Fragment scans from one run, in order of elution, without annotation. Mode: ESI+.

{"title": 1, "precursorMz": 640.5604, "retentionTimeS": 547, "peaks": [[107.085, 265], [123.118, 230], [124.123, 225], [158.964, 306], [171.059, 245], [177.159, 225], [195.179, 582], [197.135, 327], [213.195, 291], [226.960, 255], [238.173, 260], [254.167, 311], [254.196, 250], [256.275, 276], [262.253, 383], [267.263, 225], [276.184, 357], [280.260, 219], [285.273, 566], [294.933, 311], [295.186, 301], [297.208, 1000], [298.210, 500], [303.279, 235], [352.903, 332], [365.257, 255], [374.897, 286], [379.915, 271], [398.890, 240], [500.488, 439], [507.379, 230], [509.847, 240], [519.482, 276], [556.802, 265], [611.934, 240], [638.536, 786]]}

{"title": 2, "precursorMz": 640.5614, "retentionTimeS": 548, "peaks": [[85.030, 57], [93.072, 68], [109.105, 62], [111.078, 66], [144.119, 76], [153.087, 72], [167.179, 77], [177.166, 120], [185.134, 68], [195.178, 109], [221.154, 56], [222.152, 66], [226.947, 59], [237.151, 61], [241.140, 61], [267.265, 121], [268.273, 56], [285.276, 73], [297.206, 334], [298.207, 81], [301.176, 72], [301.217, 67], [352.241, 109], [353.247, 75], [369.939, 76], [395.313, 62], [413.877, 67], [436.283, 56], [437.169, 57], [491.307, 56], [500.487, 71], [507.365, 56], [519.500, 83], [635.135, 56], [638.532, 86], [640.553, 1000]]}

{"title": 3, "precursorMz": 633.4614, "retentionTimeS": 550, "peaks": [[105.073, 188], [115.060, 185], [119.087, 233], [121.103, 185], [131.088, 185], [133.104, 198], [147.119, 185], [155.073, 236], [161.134, 620], [171.119, 185], [185.134, 313], [187.148, 192], [201.164, 307], [213.165, 201], [217.211, 185], [226.953, 1000], [227.175, 233], [227.960, 204], [253.156, 192], [253.197, 192], [261.174, 188], [271.169, 192], [275.171, 211], [286.130, 201], [293.230, 230], [301.227, 230], [331.229, 246], [337.262, 211], [345.210, 188], [348.884, 214], [359.259, 361], [425.279, 198], [509.312, 198], [523.395, 259], [541.419, 265], [633.452, 396]]}

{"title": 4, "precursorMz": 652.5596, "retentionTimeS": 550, "peaks": [[90.978, 120], [104.051, 171], [109.098, 166], [132.990, 155], [133.985, 134], [137.132, 120], [144.104, 99], [158.966, 131], [163.153, 230], [165.165, 126], [174.961, 104], [189.161, 126], [200.950, 107], [207.176, 315], [226.955, 500], [227.953, 257], [230.856, 120], [243.920, 134], [243.951, 139], [294.154, 102], [309.199, 126], [310.934, 99], [312.962, 128], [336.926, 160], [368.274, 190], [384.865, 128], [412.825, 131], [449.247, 131], [450.822, 118], [453.323, 104], [466.854, 102], [495.267, 107], [515.276, 150], [521.829, 118], [610.216, 115], [652.551, 1000]]}

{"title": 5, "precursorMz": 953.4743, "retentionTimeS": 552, "peaks": [[242.929, 121], [268.929, 94], [288.911, 112], [362.921, 85], [397.230, 170], [400.206, 206], [446.905, 124], [456.838, 106], [477.206, 161], [541.885, 115], [545.895, 82], [558.381, 109], [583.280, 200], [608.855, 176], [609.897, 79], [654.372, 142], [662.512, 118], [678.793, 170], [678.907, 146], [700.824, 94], [730.745, 115], [749.543, 130], [785.600, 170], [790.545, 88], [796.279, 124], [805.154, 109], [811.809, 158], [816.323, 112], [816.596, 109], [817.484, 1000], [818.478, 336], [818.542, 121], [819.491, 142], [830.761, 142], [912.971, 82], [951.647, 124]]}

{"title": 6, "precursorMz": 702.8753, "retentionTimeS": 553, "peaks": [[121.100, 173], [135.008, 103], [200.957, 129], [226.952, 1000], [227.956, 120], [249.150, 170], [271.986, 144], [294.942, 346], [301.130, 205], [304.917, 176], [311.143, 158], [311.250, 132], [324.158, 129], [329.240, 173], [350.317, 114], [353.142, 170], [362.930, 281], [363.911, 100], [363.945, 155], [368.871, 158], [381.301, 120], [398.325, 97], [411.185, 150], [415.048, 120], [430.913, 361], [437.206, 106], [439.197, 141], [444.321, 111], [495.298, 150], [521.183, 147], [522.834, 132], [568.209, 117], [641.596, 138], [642.488, 117], [689.442, 114], [700.452, 135]]}

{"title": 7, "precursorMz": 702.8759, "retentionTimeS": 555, "peaks": [[147.077, 119], [158.971, 114], [200.961, 100], [226.952, 1000], [227.963, 131], [228.960, 143], [240.917, 81], [267.977, 124], [280.896, 76], [294.936, 100], [295.959, 79], [296.898, 129], [309.133, 76], [311.106, 129], [331.197, 109], [343.150, 83], [362.925, 352], [381.293, 124], [390.846, 95], [401.226, 100], [413.270, 109], [415.287, 148], [430.862, 95], [430.909, 167], [433.058, 112], [438.522, 133], [458.839, 90], [497.155, 74], [503.409, 88], [519.404, 74], [526.786, 88], [542.872, 102], [566.313, 126], [603.460, 83], [630.198, 76], [632.464, 86]]}

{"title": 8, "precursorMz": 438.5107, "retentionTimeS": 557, "peaks": [[161.096, 562], [165.053, 449], [186.225, 607], [214.262, 427], [221.021, 551], [240.927, 449], [242.285, 573], [266.292, 371], [268.163, 281], [271.320, 416], [371.167, 1000], [373.219, 180], [381.228, 405], [381.298, 685], [393.207, 438], [428.829, 405]]}

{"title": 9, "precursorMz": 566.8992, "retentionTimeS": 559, "peaks": [[123.044, 84], [133.098, 111], [147.119, 156], [158.965, 391], [159.114, 111], [199.149, 82], [221.136, 89], [223.144, 72], [224.156, 124], [226.952, 1000], [227.965, 111], [238.130, 119], [249.174, 121], [250.173, 153], [252.172, 119], [271.153, 136], [277.203, 149], [278.188, 59], [280.030, 97], [283.213, 146], [288.965, 47], [294.902, 92], [296.905, 47], [301.214, 124], [302.864, 146], [320.866, 99], [322.866, 126], [347.221, 106], [371.234, 79], [380.268, 82], [517.261, 72], [564.341, 114], [565.381, 146]]}

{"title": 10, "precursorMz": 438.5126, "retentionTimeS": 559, "peaks": [[70.918, 284], [155.106, 518], [189.005, 803], [270.321, 469], [301.176, 580], [301.200, 827], [351.148, 531], [371.166, 1000], [389.215, 642], [403.838, 494], [436.416, 222], [436.740, 383], [436.786, 395]]}

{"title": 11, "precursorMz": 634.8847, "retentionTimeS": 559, "peaks": [[91.057, 130], [119.084, 120], [123.086, 113], [123.119, 263], [133.116, 116], [135.003, 111], [135.119, 124], [146.107, 139], [147.124, 168], [152.158, 113], [157.102, 139], [163.110, 126], [173.134, 113], [183.120, 116], [189.169, 126], [191.178, 118], [201.161, 101], [202.171, 101], [225.155, 126], [226.166, 116], [226.953, 1000], [273.221, 101], [289.162, 179], [293.216, 113], [295.111, 111], [307.118, 107], [313.065, 105], [333.243, 126], [334.242, 107], [336.915, 105], [362.924, 179], [390.897, 107], [469.218, 109], [483.859, 103], [526.349, 103], [569.435, 113]]}

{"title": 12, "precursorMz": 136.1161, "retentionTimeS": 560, "peaks": [[91.056, 115], [93.073, 78], [94.066, 122], [106.069, 260], [107.074, 218], [108.080, 87], [109.090, 107], [118.067, 104], [120.084, 676], [121.089, 1000], [121.982, 78], [122.094, 109], [134.094, 253], [136.116, 140]]}

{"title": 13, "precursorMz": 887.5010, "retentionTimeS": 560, "peaks": [[134.018, 98], [158.966, 117], [172.036, 112], [200.956, 76], [220.775, 119], [226.950, 117], [301.214, 81], [313.868, 76], [369.151, 117], [379.931, 109], [489.893, 83], [503.888, 79], [514.875, 100], [517.266, 83], [545.747, 152], [551.836, 121], [583.291, 141], [600.737, 131], [635.793, 133], [703.314, 119], [719.252, 93], [751.371, 86], [810.665, 81], [816.576, 102], [818.458, 83], [819.499, 1000], [820.515, 538], [820.629, 93], [821.503, 202], [824.356, 102], [839.504, 86], [841.476, 155], [842.481, 83], [843.470, 95], [853.551, 112], [856.449, 93]]}

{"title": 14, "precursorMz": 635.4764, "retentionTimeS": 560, "peaks": [[93.072, 136], [107.087, 252], [121.102, 123], [131.092, 142], [135.127, 171], [158.964, 543], [161.134, 160], [175.154, 152], [185.119, 157], [189.159, 150], [199.150, 171], [200.948, 205], [201.123, 129], [203.205, 152], [224.162, 150], [226.952, 1000], [227.956, 142], [241.193, 126], [257.194, 123], [267.224, 131], [268.212, 163], [285.218, 176], [289.148, 126], [305.213, 160], [331.223, 123], [333.243, 357], [334.245, 328], [359.251, 173], [360.254, 131], [362.941, 139], [412.830, 152], [419.337, 139], [481.389, 168], [510.225, 134], [526.829, 139], [633.021, 144]]}

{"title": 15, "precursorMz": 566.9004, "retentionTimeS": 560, "peaks": [[109.103, 59], [119.087, 112], [157.100, 108], [158.966, 434], [163.143, 47], [195.120, 94], [201.948, 72], [208.125, 90], [213.160, 100], [220.122, 106], [222.915, 86], [226.954, 1000], [227.962, 176], [236.147, 41], [239.089, 88], [239.182, 57], [260.154, 94], [267.170, 108], [269.187, 110], [281.184, 84], [294.937, 117], [312.329, 90], [330.217, 78], [341.221, 65], [366.902, 63], [412.802, 65], [420.867, 102], [427.186, 84], [433.267, 61], [463.246, 67], [520.403, 74], [538.250, 63], [565.339, 82]]}

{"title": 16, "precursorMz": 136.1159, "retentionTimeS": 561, "peaks": [[92.052, 115], [93.057, 101], [94.067, 112], [106.067, 308], [110.063, 90], [118.067, 207], [119.072, 85], [120.082, 660], [121.090, 1000], [122.091, 200], [132.083, 85], [133.091, 133], [134.099, 278], [136.114, 265]]}

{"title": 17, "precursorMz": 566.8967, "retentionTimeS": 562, "peaks": [[135.002, 103], [144.093, 121], [158.965, 837], [159.969, 108], [173.124, 94], [175.143, 117], [195.122, 130], [199.998, 153], [200.953, 64], [216.924, 89], [221.148, 110], [226.953, 1000], [227.035, 69], [227.954, 126], [228.958, 142], [262.938, 76], [286.885, 85], [294.937, 89], [296.196, 103], [309.329, 85], [313.164, 126], [314.203, 94], [315.902, 114], [319.201, 114], [363.855, 94], [390.131, 76], [413.267, 108], [416.290, 87], [441.328, 117], [480.826, 92], [501.376, 108], [508.554, 80], [530.801, 71], [564.190, 73], [564.389, 82], [565.391, 87]]}

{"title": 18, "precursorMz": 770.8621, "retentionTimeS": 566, "peaks": [[158.965, 183], [184.074, 1000], [185.078, 266], [200.958, 128], [226.952, 795], [228.954, 154], [229.958, 138], [257.960, 167], [263.138, 167], [294.937, 260], [295.938, 119], [315.004, 151], [329.132, 119], [349.025, 151], [361.209, 170], [362.926, 744], [363.938, 221], [376.953, 141], [414.265, 167], [430.911, 747], [431.920, 109], [457.322, 196], [477.274, 112], [516.297, 151], [544.872, 151], [560.837, 112], [562.564, 106], [566.912, 179], [569.039, 112], [570.783, 189], [629.564, 141], [630.483, 125], [656.848, 106], [702.789, 170], [709.505, 218], [767.607, 141]]}

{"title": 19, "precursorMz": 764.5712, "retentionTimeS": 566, "peaks": [[120.964, 102], [158.968, 95], [184.074, 1000], [184.101, 68], [185.077, 88], [218.925, 88], [226.947, 132], [232.886, 73], [281.103, 82], [294.946, 59], [297.066, 73], [353.913, 73], [359.075, 102], [362.944, 86], [405.134, 73], [421.895, 91], [422.873, 63], [423.147, 59], [424.897, 66], [432.913, 104], [464.346, 73], [466.880, 116], [481.003, 86], [501.375, 66], [531.882, 77], [556.914, 116], [559.514, 91], [581.487, 84], [624.879, 75], [702.383, 63], [705.484, 304], [706.460, 79], [706.493, 134], [707.517, 68], [733.819, 72], [762.604, 81]]}

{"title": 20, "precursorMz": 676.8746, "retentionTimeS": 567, "peaks": [[112.897, 120], [123.112, 173], [129.991, 151], [135.003, 179], [158.966, 160], [200.953, 1000], [200.995, 214], [201.956, 126], [218.981, 135], [226.959, 214], [242.926, 176], [254.101, 148], [265.961, 148], [276.912, 110], [294.937, 138], [329.230, 116], [333.203, 113], [336.928, 374], [362.935, 195], [404.898, 113], [404.935, 135], [411.315, 141], [413.275, 173], [421.222, 179], [446.905, 113], [447.840, 116], [448.809, 170], [473.903, 123], [482.944, 129], [514.884, 135], [516.841, 116], [565.798, 110], [617.455, 141], [621.313, 151], [650.845, 160], [672.766, 126]]}

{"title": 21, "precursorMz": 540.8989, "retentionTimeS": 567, "peaks": [[135.004, 135], [158.972, 85], [200.953, 1000], [201.956, 79], [202.893, 77], [203.185, 62], [203.969, 83], [204.026, 65], [211.099, 106], [226.951, 175], [242.939, 100], [268.938, 181], [268.972, 75], [270.983, 75], [291.984, 85], [308.119, 102], [309.175, 98], [332.866, 85], [339.158, 81], [363.828, 69], [455.321, 88], [504.317, 110], [516.786, 54], [538.467, 92], [538.577, 71]]}

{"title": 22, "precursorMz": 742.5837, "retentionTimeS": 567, "peaks": [[106.068, 143], [158.961, 143], [184.073, 1000], [185.083, 146], [200.953, 349], [201.953, 94], [216.930, 120], [226.949, 115], [244.975, 130], [270.978, 263], [284.215, 117], [294.926, 109], [303.865, 143], [325.209, 122], [336.928, 482], [337.939, 133], [352.914, 91], [376.328, 91], [381.294, 102], [404.911, 141], [405.367, 169], [406.117, 133], [430.913, 107], [445.879, 122], [472.893, 234], [484.362, 112], [514.811, 115], [541.297, 146], [582.906, 135], [592.386, 104], [617.519, 143], [650.865, 104], [652.770, 122], [675.707, 99], [698.987, 99], [739.449, 107]]}

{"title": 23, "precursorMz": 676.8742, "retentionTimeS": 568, "peaks": [[135.003, 132], [139.083, 173], [158.968, 135], [199.034, 94], [200.952, 1000], [226.949, 305], [265.968, 194], [270.982, 141], [294.933, 126], [310.929, 109], [336.929, 666], [337.270, 123], [337.914, 152], [340.920, 279], [360.938, 158], [362.941, 82], [372.166, 123], [381.298, 150], [392.293, 188], [401.171, 188], [404.931, 258], [431.917, 155], [438.506, 138], [446.927, 132], [532.491, 91], [542.757, 103], [544.883, 82], [554.607, 103], [555.460, 170], [555.521, 91], [558.485, 111], [602.836, 97], [617.473, 132], [618.509, 117], [656.493, 123], [673.345, 94]]}

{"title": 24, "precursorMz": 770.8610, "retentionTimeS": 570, "peaks": [[104.063, 87], [158.965, 128], [184.075, 815], [185.078, 265], [186.084, 139], [200.950, 135], [226.951, 1000], [227.962, 102], [294.939, 120], [298.908, 98], [325.288, 102], [331.190, 91], [333.240, 94], [335.259, 104], [336.941, 117], [336.981, 128], [341.207, 89], [348.194, 111], [362.924, 250], [363.939, 85], [381.298, 109], [398.890, 111], [413.263, 178], [414.279, 89], [428.940, 104], [430.919, 417], [547.156, 89], [549.221, 117], [572.745, 113], [603.461, 94], [633.176, 139], [641.476, 113], [643.494, 100], [647.549, 115], [666.813, 100], [767.575, 126]]}

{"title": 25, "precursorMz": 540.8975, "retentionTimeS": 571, "peaks": [[91.001, 104], [129.985, 67], [132.990, 209], [133.985, 90], [135.005, 127], [141.958, 112], [157.087, 132], [158.965, 117], [173.085, 122], [194.170, 90], [200.954, 1000], [226.949, 187], [265.913, 102], [271.980, 87], [295.166, 117], [296.871, 114], [326.916, 82], [330.170, 109], [334.844, 107], [357.145, 132], [378.923, 127], [409.892, 75], [434.963, 57], [476.850, 80], [537.425, 129], [538.613, 80]]}

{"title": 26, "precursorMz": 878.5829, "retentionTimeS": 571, "peaks": [[106.070, 119], [158.962, 141], [166.062, 154], [184.074, 1000], [185.080, 146], [226.954, 268], [226.981, 154], [227.953, 144], [325.906, 103], [336.932, 138], [363.286, 100], [401.949, 114], [405.921, 154], [469.931, 154], [472.905, 312], [473.930, 146], [474.927, 103], [498.911, 138], [540.888, 141], [566.878, 114], [593.360, 111], [601.357, 106], [603.824, 111], [608.871, 122], [617.490, 135], [635.798, 98], [745.513, 103], [760.871, 119], [764.565, 103], [764.807, 111], [792.623, 165], [812.544, 125], [814.567, 249], [830.573, 117], [831.560, 144], [878.578, 276]]}

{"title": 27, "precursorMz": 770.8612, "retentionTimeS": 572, "peaks": [[125.001, 196], [184.075, 1000], [185.083, 145], [226.951, 978], [242.930, 141], [256.168, 145], [294.933, 440], [307.820, 148], [315.938, 129], [353.267, 122], [357.186, 132], [359.888, 170], [362.873, 135], [362.929, 562], [363.093, 125], [363.184, 129], [364.933, 125], [381.306, 125], [413.270, 141], [413.300, 135], [430.915, 688], [432.907, 135], [433.193, 167], [472.904, 132], [496.279, 141], [498.903, 180], [542.906, 193], [562.868, 170], [584.513, 151], [599.358, 180], [672.753, 141], [707.501, 158], [767.562, 325], [767.656, 145], [768.588, 135], [768.627, 241]]}

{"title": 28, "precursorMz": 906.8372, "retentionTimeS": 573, "peaks": [[106.976, 173], [158.967, 167], [200.979, 157], [226.953, 190], [242.933, 160], [257.938, 190], [291.044, 163], [294.944, 170], [347.100, 121], [362.935, 274], [415.881, 183], [430.917, 1000], [446.902, 114], [472.891, 216], [498.894, 177], [500.905, 118], [551.407, 177], [566.892, 216], [634.846, 144], [634.906, 190], [635.912, 114], [636.894, 196], [643.419, 121], [654.806, 154], [664.786, 157], [690.836, 114], [696.844, 131], [699.783, 124], [703.373, 114], [706.914, 177], [714.783, 219], [736.742, 137], [746.732, 114], [769.471, 147], [801.710, 147], [807.497, 150]]}

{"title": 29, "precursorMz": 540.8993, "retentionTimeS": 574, "peaks": [[129.987, 76], [132.988, 91], [135.004, 108], [158.972, 70], [172.081, 96], [174.948, 74], [200.954, 1000], [226.961, 98], [242.982, 66], [253.112, 51], [264.920, 83], [292.869, 53], [312.315, 85], [322.863, 74], [336.941, 76], [390.858, 108], [404.823, 115], [405.363, 130], [458.316, 81], [471.316, 43], [475.868, 64], [520.562, 78], [538.389, 112], [538.588, 89], [539.170, 74], [539.341, 79]]}

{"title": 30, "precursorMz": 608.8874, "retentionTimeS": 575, "peaks": [[129.984, 115], [141.148, 88], [158.965, 219], [182.047, 90], [184.894, 120], [200.954, 1000], [201.965, 88], [226.951, 575], [235.139, 148], [242.945, 111], [265.964, 95], [270.979, 125], [271.986, 95], [274.035, 88], [276.269, 122], [279.042, 148], [309.252, 129], [326.294, 113], [327.323, 90], [333.131, 92], [336.936, 333], [337.844, 104], [337.932, 150], [341.258, 99], [379.908, 97], [404.945, 141], [430.846, 111], [431.826, 143], [446.918, 122], [447.852, 109], [474.254, 118], [480.821, 157], [483.242, 118], [489.853, 106], [576.370, 99], [605.384, 97]]}

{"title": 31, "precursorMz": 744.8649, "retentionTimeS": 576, "peaks": [[107.069, 157], [125.001, 107], [130.971, 99], [135.005, 130], [158.966, 159], [184.075, 1000], [200.955, 418], [203.997, 125], [226.953, 97], [265.964, 125], [268.939, 102], [271.979, 110], [294.945, 180], [331.190, 125], [335.230, 102], [336.929, 671], [338.931, 162], [361.184, 115], [362.918, 120], [389.070, 107], [401.944, 136], [404.911, 248], [405.932, 138], [427.116, 128], [526.312, 99], [569.848, 125], [608.859, 94], [609.765, 128], [612.397, 112], [617.460, 91], [634.764, 102], [656.497, 102], [676.819, 99], [742.532, 128], [742.588, 104], [742.846, 128]]}

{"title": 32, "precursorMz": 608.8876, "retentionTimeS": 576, "peaks": [[135.002, 124], [174.962, 93], [200.954, 1000], [201.962, 95], [202.938, 64], [202.958, 79], [226.949, 211], [270.977, 103], [276.266, 105], [277.170, 66], [294.940, 87], [311.296, 87], [312.322, 74], [327.168, 87], [336.884, 62], [336.927, 446], [337.935, 91], [362.910, 50], [363.032, 93], [393.155, 110], [399.224, 70], [404.917, 74], [409.150, 83], [420.855, 85], [435.901, 78], [436.857, 68], [455.151, 54], [475.269, 83], [495.339, 47], [526.838, 78], [549.295, 64], [575.325, 54], [576.882, 74], [579.351, 76], [606.384, 109], [606.415, 74]]}

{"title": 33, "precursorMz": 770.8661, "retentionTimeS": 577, "peaks": [[117.035, 178], [125.944, 160], [135.003, 148], [158.969, 231], [184.074, 956], [185.077, 234], [187.081, 154], [199.031, 107], [226.952, 1000], [230.934, 142], [294.944, 344], [353.928, 178], [361.857, 110], [362.930, 463], [363.925, 131], [413.263, 148], [414.822, 134], [430.908, 359], [431.838, 160], [431.912, 116], [431.927, 104], [441.292, 279], [488.884, 134], [490.840, 140], [493.246, 113], [497.196, 119], [497.250, 154], [498.909, 134], [518.892, 131], [568.816, 154], [708.553, 128], [730.461, 122], [731.473, 154], [736.973, 134], [767.577, 297], [768.593, 145]]}

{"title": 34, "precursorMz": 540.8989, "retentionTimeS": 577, "peaks": [[135.005, 128], [158.964, 215], [159.974, 135], [160.982, 80], [198.075, 71], [200.866, 96], [200.952, 1000], [201.151, 76], [201.959, 169], [208.939, 92], [226.948, 78], [242.939, 133], [249.104, 73], [270.986, 181], [273.185, 46], [310.949, 204], [348.903, 130], [364.189, 96], [407.144, 98], [471.377, 46], [522.262, 126], [523.882, 46], [538.620, 110]]}

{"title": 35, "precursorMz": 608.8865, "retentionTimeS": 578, "peaks": [[135.005, 124], [140.978, 106], [158.969, 98], [189.980, 124], [200.953, 1000], [201.959, 93], [205.170, 151], [226.076, 93], [226.952, 113], [249.185, 144], [262.961, 95], [268.958, 113], [270.982, 213], [273.172, 117], [295.935, 93], [298.918, 122], [310.931, 95], [323.173, 117], [325.026, 93], [331.212, 98], [333.279, 111], [336.926, 104], [362.827, 109], [377.015, 131], [378.937, 104], [390.323, 91], [399.212, 111], [405.928, 115], [407.100, 117], [408.896, 133], [446.913, 122], [462.928, 95], [507.849, 122], [574.351, 91], [606.417, 124], [607.197, 95]]}

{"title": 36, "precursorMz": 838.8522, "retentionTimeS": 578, "peaks": [[184.074, 129], [185.083, 121], [226.951, 896], [227.960, 156], [243.932, 84], [294.940, 238], [294.994, 124], [297.770, 79], [336.941, 119], [362.925, 277], [363.936, 116], [413.266, 79], [427.860, 129], [430.916, 1000], [431.916, 208], [432.916, 129], [434.651, 116], [434.908, 109], [446.909, 151], [451.879, 106], [465.222, 92], [479.024, 168], [498.902, 158], [500.912, 139], [518.863, 126], [552.854, 92], [566.893, 151], [568.893, 109], [602.244, 144], [637.298, 99], [670.821, 84], [737.485, 82], [771.487, 109], [771.523, 156], [772.486, 97], [796.818, 94]]}

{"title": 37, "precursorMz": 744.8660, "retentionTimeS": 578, "peaks": [[135.001, 180], [158.968, 158], [184.074, 1000], [184.945, 132], [185.076, 214], [200.952, 196], [226.956, 306], [226.963, 281], [227.956, 132], [231.064, 142], [235.142, 173], [242.923, 148], [270.975, 325], [271.123, 243], [271.992, 158], [317.198, 205], [336.930, 587], [338.964, 136], [339.954, 132], [369.185, 136], [404.923, 281], [404.958, 177], [405.912, 142], [406.875, 155], [406.963, 268], [418.880, 177], [446.905, 132], [472.904, 227], [544.854, 158], [566.906, 189], [617.469, 142], [684.352, 142], [691.744, 142], [729.304, 155], [742.488, 148], [742.592, 281]]}

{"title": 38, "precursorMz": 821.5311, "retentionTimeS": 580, "peaks": [[184.077, 846], [200.956, 885], [226.959, 436], [244.978, 436], [323.002, 449], [359.253, 539], [362.934, 462], [398.910, 705], [403.030, 526], [420.907, 564], [431.272, 590], [472.911, 462], [496.340, 923], [502.870, 1000], [519.286, 820], [545.286, 487], [547.156, 513], [574.851, 500], [586.288, 564], [590.802, 603], [610.856, 500], [615.350, 654], [643.735, 692], [650.869, 577], [690.724, 462], [697.876, 757], [751.375, 500], [751.561, 551], [752.559, 872], [758.549, 449], [760.447, 436], [810.466, 436], [813.278, 436], [817.586, 615], [818.602, 436], [819.601, 718]]}

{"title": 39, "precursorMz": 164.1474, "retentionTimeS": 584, "peaks": [[100.888, 43], [108.073, 140], [117.069, 62], [118.064, 111], [119.065, 40], [120.083, 320], [124.081, 116], [130.066, 111], [133.072, 111], [134.033, 154], [134.098, 625], [135.105, 1000], [136.057, 66], [136.085, 47], [136.106, 353], [146.103, 140], [147.998, 64], [148.114, 244], [149.121, 384], [150.124, 116], [162.125, 81], [164.146, 249]]}

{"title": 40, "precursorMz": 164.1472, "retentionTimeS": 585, "peaks": [[91.054, 101], [106.065, 160], [107.071, 61], [118.062, 68], [120.082, 229], [120.105, 94], [121.095, 74], [122.105, 92], [132.080, 72], [133.078, 95], [134.098, 409], [135.106, 1000], [136.020, 49], [144.844, 68], [146.080, 95], [146.097, 87], [147.099, 83], [148.114, 227], [149.120, 400], [150.128, 92]]}

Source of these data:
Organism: Acropora yongei
MS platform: maXis
Study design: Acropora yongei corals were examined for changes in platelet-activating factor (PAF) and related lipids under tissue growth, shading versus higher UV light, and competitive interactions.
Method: C18 UPLC, positive ESI, maXis Q-TOF
Material: coral tissue extract
Extract: 70% methanol
Title: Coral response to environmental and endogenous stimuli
